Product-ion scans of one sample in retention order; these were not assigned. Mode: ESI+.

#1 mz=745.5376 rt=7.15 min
{"mz": [742.5767,601.4206,429.2885,387.2738,371.2392,347.2657,330.7416,309.2820,309.2241,308.8762,301.7146,301.2188,291.2142,289.2336,272.1980,243.1750,235.1581,234.1782,233.1747,231.1931,214.1549,186.1193,185.1327,175.1310,174.1499,173.1518,166.1266,159.1380,158.1263,135.0988,127.0719,117.0872,115.1100,101.0912,99.0770,81.0277],
 "intensity": [7,6,13,6,6,10,6,9,6,6,9,17,14,8,26,48,7,9,34,38,55,5,50,26,9,100,10,7,6,6,7,31,49,10,11,18]}

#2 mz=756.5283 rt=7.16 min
{"mz": [756.5267,754.5570,754.0545,753.5779,753.5074,752.6019,751.6322,736.6151,645.9170,632.7896,574.5414,505.3376,495.4562,491.0063,445.2238,365.1373,344.0612,308.1913,301.2175,291.2786,288.1459,272.2026,261.1710,231.1934,214.1557,175.1314,173.1516,137.0603,117.0874,115.1097],
 "intensity": [100,16,13,3,1,8,1,2,1,1,2,2,1,1,1,1,1,1,3,1,1,2,1,3,5,1,7,2,2,2]}

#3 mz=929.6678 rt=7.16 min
{"mz": [929.6628,927.6832,927.1800,911.6340,854.5818,853.5954,795.5392,777.5590,739.5114,738.5062,737.4959,680.4652,679.4625,623.4346,621.4165,564.3848,563.3712,505.3438,476.8275,447.2876,429.3109,394.2384,390.2596,389.2554,331.2267,322.2268,291.2131,245.1660,244.1684,215.1432,206.1369,186.1244,175.1336,157.1185,117.0910,115.0709],
 "intensity": [100,17,17,27,12,10,13,9,9,19,23,18,39,9,23,9,26,20,10,18,9,9,9,34,15,17,10,12,9,24,13,34,12,9,15,16]}

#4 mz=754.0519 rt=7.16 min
{"mz": [754.0497,752.5224,752.4387,751.6030,751.5205,651.7196,563.3629,427.3143,416.2305,410.4087,388.7841,299.1617,262.2550,243.1771,233.1827,233.1524,231.2015,214.1553,185.1302,175.1299,174.1597,173.1528,157.1034,137.1194,117.0901,115.1064],
 "intensity": [36,5,8,100,17,4,5,9,5,4,4,5,6,6,5,5,7,12,9,6,6,27,5,5,10,10]}

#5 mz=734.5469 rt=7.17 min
{"mz": [731.5137,730.8135,680.4514,621.4167,563.3707,523.3870,505.3427,465.3372,447.2934,407.2979,349.2614,292.2188,291.2156,244.1688,234.1784,233.1734,231.1975,203.1645,186.1226,176.1334,175.1323,174.1544,173.1525,159.1357,157.1162,145.1244,137.1034,135.0995,118.0921,117.0873,115.1083,115.0725,108.0837,101.0924,99.0764,87.0405],
 "intensity": [5,4,5,5,4,4,4,7,5,5,10,6,16,7,13,34,15,5,5,11,53,9,85,10,11,5,10,5,13,100,74,10,5,22,6,4]}

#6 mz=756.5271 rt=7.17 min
{"mz": [756.5275,754.5540,754.0425,753.6114,753.5718,752.6113,622.0239,446.3246,441.7034,429.2786,388.2710,344.2851,310.1208,301.2179,272.2009,243.1737,231.1971,214.1544,185.1306,175.1342,174.1545,173.1510,137.1074,117.0882,115.1077,105.0379,101.0927,81.0282],
 "intensity": [100,8,8,3,2,6,1,1,1,1,1,1,1,3,1,2,1,4,2,3,1,3,1,3,3,1,2,2]}

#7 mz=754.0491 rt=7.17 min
{"mz": [754.0569,752.5314,751.6070,751.5115,747.1195,745.5032,737.1376,726.4933,690.3983,663.4598,620.4410,330.2385,277.2125,273.2002,272.1995,243.1743,231.1965,214.1557,185.1252,175.1256,173.1546,118.0995,117.0881,115.1069,81.0295],
 "intensity": [30,13,100,13,4,4,5,5,4,7,5,4,5,5,6,4,5,10,4,5,32,6,10,13,4]}

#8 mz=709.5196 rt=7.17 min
{"mz": [707.5759,707.4934,622.4237,621.4275,563.3796,505.3327,447.2970,429.2852,389.2498,366.1412,365.1374,331.2072,318.2255,302.2067,291.2124,273.1906,262.1949,244.1636,233.1733,224.1672,215.1557,206.1381,195.8024,195.1481,186.1214,175.1312,166.1271,159.1396,157.1225,157.1022,137.1056,117.0884,115.0730,108.0832,99.0777,87.0412],
 "intensity": [65,15,11,16,25,22,28,13,15,20,100,12,13,11,12,16,20,11,42,12,33,19,19,34,22,73,56,12,18,14,50,63,18,71,32,17]}

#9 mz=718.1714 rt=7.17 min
{"mz": [679.4575,612.4062,583.8930,554.3746,525.8526,525.3449,505.3334,496.3288,467.8120,467.3078,447.2987,438.7989,438.2858,409.7743,409.2670,389.2527,380.7484,371.2409,351.2204,325.2166,313.1983,302.2052,283.2634,273.1799,267.1783,247.8320,244.1686,233.1752,232.1128,215.1469,186.1239,175.1326,157.1200,117.0882,101.0910,99.0753],
 "intensity": [35,30,23,40,31,24,24,100,24,39,51,34,48,27,79,52,31,28,32,28,41,42,56,27,61,90,26,24,24,43,44,81,25,65,25,60]}

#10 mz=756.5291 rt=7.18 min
{"mz": [756.5281,754.6444,754.5541,754.4269,754.0475,753.6063,753.5624,752.7004,752.6130,746.5261,745.5457,737.5125,455.3323,446.2302,445.2351,371.2386,301.2274,272.1942,243.1747,233.1733,231.1935,224.1691,214.1555,185.1336,175.1321,174.1565,173.1505,166.1255,117.0890,115.1296,115.1084,101.0928,81.0277],
 "intensity": [100,2,12,1,19,4,2,1,4,1,2,2,1,1,1,1,2,2,2,1,1,1,6,2,1,1,4,1,3,1,3,2,1]}

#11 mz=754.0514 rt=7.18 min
{"mz": [754.0513,751.7053,751.6058,751.5249,746.5490,746.0365,737.8272,493.0756,490.3174,447.2845,429.2802,427.2979,289.2379,272.1945,243.1752,233.1758,231.1940,214.1556,185.1336,175.1346,174.1542,173.1526,137.1038,117.0891,115.1083,101.0933,81.0254],
 "intensity": [47,8,100,12,5,4,6,4,4,4,7,4,4,12,21,8,6,6,10,6,7,6,4,8,18,13,5]}

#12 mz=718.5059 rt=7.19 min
{"mz": [680.4564,621.4173,563.3758,553.3571,525.3485,505.3313,496.3306,467.8018,467.3118,447.2989,438.7933,438.2897,409.2647,380.2499,351.2278,325.2249,313.1987,305.8684,286.8560,283.2634,273.1870,267.1757,248.1653,247.8299,244.1668,233.1751,206.1417,186.1195,175.1318,159.1280,157.1187,137.1056,117.0883,115.0698,108.0808,99.0767],
 "intensity": [24,39,45,24,49,35,52,25,69,48,23,53,45,30,40,28,25,44,24,60,50,44,33,55,54,68,31,36,84,23,48,24,100,26,30,51]}

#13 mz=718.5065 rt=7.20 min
{"mz": [679.4474,663.4569,612.4016,583.3953,563.3763,525.3517,506.3389,505.3444,496.3307,467.8099,467.3073,447.2928,438.2900,409.2666,389.2562,380.2473,342.2146,306.2061,305.8725,293.2186,283.2634,273.1882,267.8452,267.1788,248.1599,233.1763,232.1125,206.1409,186.1228,177.1197,175.1314,166.1253,157.1195,117.0881,108.0825,101.0937],
 "intensity": [20,20,21,29,31,40,20,18,27,32,64,52,62,35,23,45,21,45,21,18,49,43,24,47,18,32,18,21,69,19,51,18,22,100,28,31]}

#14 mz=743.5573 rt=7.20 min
{"mz": [741.5874,543.3847,502.3985,465.3444,429.2872,427.2982,387.2660,371.2367,369.2623,347.2788,330.2411,309.2722,301.7203,301.2148,291.2111,289.2325,272.6974,272.1968,269.7260,255.1629,243.1759,234.1803,233.1774,232.1960,231.1927,214.1553,185.1333,177.1495,176.1302,175.1332,174.1496,173.1522,117.0888,115.1085,101.0938,81.0271],
 "intensity": [20,16,6,8,16,6,9,10,16,10,8,13,9,13,7,11,8,44,7,9,34,6,24,10,19,78,75,6,7,41,19,100,53,92,8,40]}

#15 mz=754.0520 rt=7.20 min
{"mz": [754.0563,752.5015,752.4139,752.0733,751.6045,621.4215,603.4261,405.2909,395.2870,348.3015,337.1151,301.7252,301.2230,272.7007,233.1731,231.1923,214.1537,186.1240,185.1381,177.1253,173.1496,117.0887,102.0957,101.0894,79.0583],
 "intensity": [73,8,9,17,100,6,7,6,7,6,6,7,13,6,16,10,25,7,7,6,26,8,8,7,6]}

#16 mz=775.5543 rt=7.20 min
{"mz": [773.7081,773.6093,772.6908,771.5784,746.5463,746.0447,743.5467,726.4963,709.9620,521.4542,504.3502,389.2532,359.2641,330.2369,310.2864,309.2831,305.1559,302.7184,301.2143,296.2296,272.1926,269.7180,264.2650,243.1741,234.1752,233.1759,231.8082,231.2001,214.1542,185.1278,175.1302,174.1571,173.1511,157.1261,117.0881,115.1095],
 "intensity": [11,10,11,10,9,29,9,10,9,11,10,10,12,8,11,22,10,9,14,8,29,8,11,34,10,23,10,16,21,18,11,27,100,9,30,43]}

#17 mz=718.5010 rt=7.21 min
{"mz": [679.4532,621.4076,583.8965,554.8712,554.3820,525.8514,525.3484,505.3390,496.3355,467.8083,467.3103,447.2941,438.7891,438.2905,409.7695,409.2742,389.2739,380.2452,371.2413,305.8693,302.2091,283.2625,273.1844,267.1769,248.1637,247.8338,244.1693,233.1752,186.1209,176.1326,175.1310,157.1206,157.0984,137.1065,117.0880,99.0771],
 "intensity": [36,63,35,52,46,47,50,73,46,60,67,44,36,38,71,54,36,44,34,38,41,53,43,45,36,34,42,77,100,35,67,54,59,49,83,66]}

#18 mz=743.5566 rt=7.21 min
{"mz": [741.5823,446.3226,430.2941,429.2819,427.2998,369.2550,327.7558,319.1731,309.2785,301.2214,298.7408,291.2159,289.2351,272.1980,270.2236,269.7159,243.1765,233.1750,231.1941,215.1554,214.1538,197.1132,185.1331,176.1379,175.1311,174.1532,173.1516,159.1377,157.1224,117.0878,116.1108,115.1089,108.0811,101.0920,99.0737,81.0256],
 "intensity": [16,7,7,8,6,9,6,6,9,7,7,12,9,24,6,6,34,30,21,6,77,9,55,6,25,6,100,8,7,30,6,67,7,17,7,16]}

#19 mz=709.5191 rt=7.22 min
{"mz": [707.5804,707.4973,679.4656,621.4163,563.3685,505.3309,448.2935,447.2940,366.1413,365.1364,349.2603,291.2185,273.1905,254.1800,253.8456,244.1661,233.1745,224.1691,215.1495,206.1358,195.8018,195.1469,186.1238,176.7900,175.1319,166.1252,159.1373,157.1181,137.1039,117.0886,115.0729,108.0830,101.0931,99.0774,87.0385,81.0278],
 "intensity": [79,18,20,28,20,31,16,43,22,100,16,37,29,14,31,24,71,29,42,19,17,58,31,21,76,64,20,25,75,91,46,38,24,24,18,17]}

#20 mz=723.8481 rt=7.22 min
{"mz": [720.6170,679.4528,664.4600,663.4460,607.3827,554.3632,496.8250,496.3301,444.2637,438.7841,438.2954,380.2472,357.6980,319.1752,291.2208,283.2659,271.1627,261.1359,247.8286,233.1737,232.7996,232.1121,215.1456,213.7893,195.1458,194.1075,193.7736,175.1318,157.1215,157.1002,117.0889,115.0734,108.0834,101.0919,99.0766,87.0392],
 "intensity": [25,24,25,41,36,28,27,33,25,24,26,31,23,28,34,36,27,27,28,51,27,63,36,24,34,26,31,100,39,24,72,37,66,34,26,45]}

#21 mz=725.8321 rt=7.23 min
{"mz": [725.8315,724.1763,723.8403,679.4557,664.4595,663.4508,621.4280,563.3781,554.3602,525.3421,505.3306,447.3284,438.2935,409.2685,407.2986,383.2660,380.2464,371.2405,291.2176,290.1562,262.2061,247.8278,233.1744,213.1176,186.1217,176.1333,175.1306,166.1295,157.1211,137.1038,117.0871,115.0728,108.0816,99.0767,87.0390],
 "intensity": [100,8,6,4,8,4,7,6,5,5,6,6,5,4,6,5,11,5,10,4,4,4,19,5,8,6,27,9,13,11,30,9,11,9,5]}

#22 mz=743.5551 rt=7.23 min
{"mz": [741.5867,677.4861,675.4717,601.4244,443.2992,429.2816,427.2947,385.8056,371.2747,371.2421,369.2632,347.2770,330.7462,330.2421,311.2134,309.2790,301.2223,291.2165,272.2023,262.1284,243.1765,233.1736,231.1961,214.1548,185.1341,175.1323,173.1523,173.1217,117.0881,115.1083,101.0910,99.0749,99.0382,87.0411,81.0274],
 "intensity": [49,14,9,18,9,26,11,15,11,16,18,14,8,9,9,20,25,18,22,9,96,31,66,78,31,24,100,14,52,59,25,15,12,10,30]}

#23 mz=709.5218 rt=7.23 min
{"mz": [707.5798,707.4860,622.4205,621.4161,563.3715,505.3356,448.2936,447.2962,390.2570,366.1356,365.1352,331.2353,293.2045,291.2165,273.1901,253.8474,244.1633,235.1613,233.1752,224.1657,215.1455,206.1385,204.1542,195.8029,195.1469,186.1232,175.1304,166.1256,157.1155,137.1034,117.0878,115.0737,108.0820,101.0921,99.0764,87.0409],
 "intensity": [93,23,13,19,23,15,12,43,12,24,100,11,13,26,19,22,23,13,66,15,39,12,16,27,39,38,62,54,15,54,83,35,67,24,37,21]}

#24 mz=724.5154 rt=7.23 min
{"mz": [724.5096,685.4387,664.4498,663.4613,621.4106,607.4055,554.8757,552.3328,525.3548,505.3439,496.3283,467.3073,367.2676,329.1868,290.1552,262.1932,261.1369,233.1728,233.1124,232.7996,232.1153,213.1190,195.1501,193.7697,176.1345,175.1315,174.0734,166.1292,157.1212,137.1054,117.0880,115.0739,108.0832,101.0916,99.0767,87.0381],
 "intensity": [33,22,20,37,18,18,21,20,19,31,23,29,19,28,27,20,30,53,25,31,27,23,29,19,20,49,31,25,57,51,100,36,51,42,23,35]}

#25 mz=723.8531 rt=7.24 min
{"mz": [679.4551,664.4469,621.4126,607.3840,583.8975,502.3157,496.3234,467.3094,447.2875,444.2650,438.2868,415.2522,328.1795,325.2240,305.8728,291.2194,290.1539,261.1357,255.2285,247.8314,233.1725,233.1326,213.1188,204.1533,204.0880,193.7699,175.1308,166.1260,157.1194,157.0996,155.0810,117.0877,108.0832,101.0944,99.0779,87.0397],
 "intensity": [31,27,19,24,19,32,23,38,30,19,22,24,34,33,21,45,22,32,36,20,73,28,37,31,30,39,85,45,30,20,28,100,57,29,55,22]}

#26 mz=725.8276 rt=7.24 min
{"mz": [725.8308,724.1766,723.8461,664.4617,663.4612,607.3751,525.3508,505.3344,496.3360,467.8090,467.3102,425.3129,409.2703,309.2823,305.8707,291.2198,271.1639,262.2009,261.1337,244.1641,233.1750,232.1159,204.1513,195.1496,193.7735,186.1211,175.1323,174.0705,166.1275,157.1221,117.0877,115.0726,108.0812,101.0936,99.0764,87.0393],
 "intensity": [100,13,6,9,8,5,5,6,8,6,6,8,7,5,6,14,6,7,6,5,20,5,8,6,8,10,29,9,9,11,31,17,17,7,20,7]}

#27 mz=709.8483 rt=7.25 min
{"mz": [707.5803,679.4670,621.4251,563.3804,505.3333,448.2984,447.2961,366.1409,365.1346,331.2331,302.2107,291.2169,279.1985,273.1895,264.1844,253.8453,235.1579,233.1745,224.1707,215.1468,214.1385,206.1392,195.8047,195.1494,186.1195,176.1361,175.1313,166.1252,157.1199,137.1046,117.0884,115.0728,108.0827,101.0920,99.0769,87.0398],
 "intensity": [100,18,32,23,32,15,32,20,80,16,16,28,23,23,16,15,19,69,20,63,20,21,58,33,23,14,70,82,37,70,100,44,87,19,41,18]}

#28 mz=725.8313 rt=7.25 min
{"mz": [725.8308,724.1793,723.8447,718.1661,663.4578,621.4286,564.3857,467.3070,438.2891,386.7257,380.7495,344.9009,325.2213,306.2053,302.2084,271.1617,261.1319,244.1671,234.1758,233.1754,232.1167,204.1509,195.1497,193.7705,186.1282,175.1324,166.1254,157.1196,155.0788,137.1040,117.0883,115.0702,108.0823,101.0934,99.0776,87.0396],
 "intensity": [100,16,4,4,6,5,4,4,4,4,4,6,5,6,4,5,5,5,5,22,4,4,5,6,4,27,7,11,5,14,24,9,14,6,15,8]}

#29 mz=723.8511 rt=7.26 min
{"mz": [723.8414,679.4512,664.4556,663.4438,621.4160,598.3225,554.8779,467.3079,447.2951,438.2816,409.2743,380.2479,357.2000,349.2603,305.8726,292.2205,291.2188,290.1546,283.2625,261.1317,255.2295,244.1661,234.1753,233.1743,213.1195,195.1469,175.1326,166.1258,155.0767,137.1046,118.0913,117.0881,115.0736,108.0829,99.0773,87.0386],
 "intensity": [38,26,23,61,24,21,22,33,21,25,26,33,38,32,22,23,27,53,29,29,22,26,26,48,34,26,78,41,34,29,29,53,60,38,100,31]}

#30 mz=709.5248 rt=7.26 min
{"mz": [707.5798,707.4885,679.4552,621.4197,563.3769,505.3356,485.3444,448.2949,447.2982,389.2539,366.1404,365.1357,317.8899,291.2183,273.1890,253.8454,253.1887,244.1673,233.1742,224.1692,215.1476,196.1375,195.8025,195.1464,186.1230,175.1316,166.1259,159.1368,157.1199,137.1047,117.0877,115.0716,108.0822,101.0921,99.0780,87.0397],
 "intensity": [89,12,20,30,24,25,12,13,35,21,18,100,13,21,23,13,12,14,58,13,28,12,17,50,21,61,43,16,19,52,68,15,67,17,28,17]}

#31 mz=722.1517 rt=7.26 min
{"mz": [554.8734,554.3698,541.3945,525.3532,496.3281,467.8071,467.3072,447.3040,438.7930,438.2872,409.7698,409.2694,389.2502,387.2285,380.2477,351.2265,342.7213,305.8743,302.2074,273.1904,261.1344,255.2309,248.1649,247.8284,244.1663,233.1754,215.1411,195.1477,186.1227,175.1328,166.1298,157.1189,137.1051,117.0879,99.0766,81.0274],
 "intensity": [38,23,23,43,33,47,62,47,25,47,32,58,31,33,38,22,21,39,25,31,21,35,24,58,33,88,33,21,38,100,35,24,22,75,26,21]}

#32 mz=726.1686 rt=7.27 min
{"mz": [726.1648,724.5088,724.1867,723.8335,664.4534,663.4533,621.4162,599.4336,554.3682,551.3249,541.3929,505.3327,447.2932,425.3139,409.2650,389.2625,363.9131,331.2152,305.8762,291.2186,272.1581,267.1800,262.1976,233.1731,204.1535,186.1257,175.1320,166.1237,157.1205,137.1057,117.0879,115.0737,108.0838,101.0935,99.0775,87.0411],
 "intensity": [100,15,11,7,7,12,8,6,9,7,7,9,12,6,9,8,6,6,9,8,7,9,11,32,9,10,33,14,16,9,29,16,15,8,22,11]}

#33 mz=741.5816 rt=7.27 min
{"mz": [741.5861,739.5566,738.9966,738.5162,737.5053,679.4621,621.4255,612.4112,564.3806,525.3459,496.3269,467.3054,437.2794,375.2587,329.1951,313.1998,309.2815,305.8758,299.2391,286.8591,259.8108,255.2350,255.1581,247.8245,243.1815,214.1531,205.1505,186.1242,185.1357,175.1305,173.1518,157.1219,117.0859,115.1076,115.0733,81.0269],
 "intensity": [100,8,6,5,5,16,10,5,5,6,6,6,6,5,5,6,8,7,5,11,5,5,6,11,9,13,5,12,7,10,22,7,21,12,5,9]}

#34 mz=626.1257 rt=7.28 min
{"mz": [624.0337,623.0316,622.0300,541.0103,175.1324,117.0865,108.0828],
 "intensity": [19,100,14,4,3,4,2]}

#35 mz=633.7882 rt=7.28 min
{"mz": [631.4694,631.0807,621.4197,563.3764,561.3544,508.3378,505.3438,447.2992,445.3014,398.7786,349.2511,338.1199,312.2240,291.2155,291.1414,283.2595,262.2489,259.8651,255.2262,244.1699,235.1567,233.1786,224.1654,215.1463,196.1512,195.7997,195.1484,175.1306,166.1270,137.1010,117.0867,117.0641,108.0823,101.0920,99.0778,87.0441],
 "intensity": [12,14,16,16,15,12,22,17,12,15,19,12,21,14,12,32,11,11,18,17,12,31,23,36,12,21,17,24,39,21,21,12,100,14,17,18]}

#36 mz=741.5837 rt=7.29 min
{"mz": [741.5853,739.5777,739.4932,738.5126,737.5092,621.4338,563.4123,563.3786,554.3766,473.2780,438.2848,437.2838,433.2912,389.2504,380.2487,325.2196,305.8661,291.2172,256.2385,255.2317,233.1755,233.1562,232.1140,231.2141,231.1917,214.1544,186.1285,175.1317,173.1517,133.0815,117.0877,115.1061,115.0748,101.0909,99.0776,81.0264],
 "intensity": [100,4,5,6,8,4,4,6,5,4,4,5,6,6,5,4,7,6,5,4,6,7,6,4,4,6,6,4,12,6,7,5,10,8,8,5]}

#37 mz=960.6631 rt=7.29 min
{"mz": [960.6642,958.6959,958.6088,958.1812,957.1703,956.5958,947.7206,823.8800,737.5146,679.4639,621.4405,595.2976,532.4067,505.3534,475.3929,447.3025,427.8056,371.7888,368.7465,302.2101,273.2034,273.1717,268.0089,261.1353,236.1671,233.1815,228.2110,191.0078,186.1242,175.1320,157.1190,156.0902,117.0886,99.0747,97.0601,81.0644],
 "intensity": [100,11,4,18,5,3,3,3,3,3,3,3,3,6,3,4,3,3,3,7,4,3,3,3,3,3,3,3,8,7,3,3,5,5,3,3]}

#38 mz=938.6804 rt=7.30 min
{"mz": [880.9282,841.0486,831.6019,740.7956,715.5115,474.8553,425.3170,407.2969,358.2619,349.2593,341.1615,329.2473,309.2219,292.2173,291.7594,291.2181,282.2148,262.1970,234.1809,233.1756,215.1693,176.1363,175.1326,173.1121,166.1289,159.1415,157.1196,137.1065,117.0855,116.0750,115.0743,108.0845,101.0906,99.0782,88.0383,87.0365],
 "intensity": [14,9,9,9,9,16,8,15,10,19,8,12,12,12,9,18,8,14,8,60,8,12,100,9,18,10,16,16,49,9,13,27,9,28,9,15]}

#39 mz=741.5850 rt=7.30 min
{"mz": [741.5854,738.8127,738.6401,737.4975,680.4648,679.4858,554.3788,525.3430,505.3322,496.3326,467.3058,447.2953,438.2862,418.7998,389.2573,377.2136,351.2236,309.2863,306.2086,273.1830,271.1324,267.1811,261.1345,251.1406,244.1640,231.1876,215.1471,214.1557,214.1185,186.1208,185.1220,157.1181,137.1079,115.1055,108.0840,99.0760],
 "intensity": [100,6,6,8,8,10,6,5,7,8,9,8,8,5,7,5,5,8,8,8,5,8,6,5,6,6,9,14,5,6,5,6,8,7,7,6]}

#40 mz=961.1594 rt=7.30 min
{"mz": [961.1694,959.6572,959.1866,958.6824,958.6243,958.5651,958.1785,957.6793,957.2183,949.6484,905.0928,834.6478,818.3771,742.1444,739.5034,737.4969,679.4653,621.4135,564.3842,505.3439,481.1299,429.1000,412.1717,369.1416,355.0751,258.1394,244.1698,243.1551,235.1629,227.1288,186.1236,185.1044,175.1399,157.1203,117.0845,87.0356],
 "intensity": [100,17,11,11,3,4,7,6,2,2,3,2,2,2,2,3,4,4,3,5,2,3,2,2,2,3,4,2,2,3,4,2,2,3,2,2]}

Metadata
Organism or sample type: Homo sapiens
Mass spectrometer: maXis
Clinical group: healthy
Material: skin
Study: DrugMetabolism
Keywords: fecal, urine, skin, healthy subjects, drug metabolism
